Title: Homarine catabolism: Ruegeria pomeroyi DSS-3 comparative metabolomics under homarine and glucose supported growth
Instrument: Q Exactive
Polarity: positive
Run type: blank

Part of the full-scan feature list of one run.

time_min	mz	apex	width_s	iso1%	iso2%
10.43	385.0986	2.0e4	10	-	-
10.45	205.0684	4.7e4	12	-	-
10.47	215.0375	3.7e4	10	-	-
10.47	189.9849	3.3e4	12	-	-
10.47	147.0737	1.8e4	12	-	-
10.48	214.0033	2.4e4	12	-	-
10.52	134.0813	1.6e4	14	-	-
10.52	126.0915	1.5e4	61	-	-
10.53	132.1020	2.2e4	175	-	-
10.53	142.0802	1.9e4	23	-	-
10.53	123.1170	1.7e4	12	-	-
10.58	201.1962	3.6e4	40	-	-
10.60	60.0582	1.4e5	23	-	-
10.60	279.9027	1.8e4	50	-	-
10.62	236.0722	3.8e4	224	-	-
10.63	235.0806	3.9e4	64	-	-
10.65	400.8874	5.6e4	107	35	-
10.65	60.0674	2.7e4	38	-	-
10.65	416.8469	2.2e4	38	-	-
10.65	399.8909	2.0e4	60	-	-
10.68	155.1543	4.0e4	33	-	-
10.68	275.0910	1.9e4	63	-	-
10.70	294.8770	2.2e4	37	-	-
10.73	278.9031	9.1e4	68	-	-
10.73	115.0505	2.0e4	111	-	-
10.73	378.8624	1.5e4	58	-	-
10.75	268.1040	1.4e4	22	-	-
10.78	107.9672	1.8e4	45	-	-
10.80	180.1210	3.1e4	35	-	-
10.80	382.8769	1.6e4	104	-	-
10.81	94.0456	8.2e4	15	-	-
10.81	63.0642	2.6e4	243	-	-
10.81	436.8528	1.7e4	17	-	-
10.83	212.0328	1.7e4	56	-	-
10.84	129.0660	3.9e4	30	-	-
10.84	148.0969	1.6e4	53	-	-
10.88	170.1309	3.9e4	40	-	-
10.91	67.0298	1.5e4	26	-	-
10.93	212.0740	2.0e4	53	-	-
10.93	96.9578	1.6e4	35	-	-
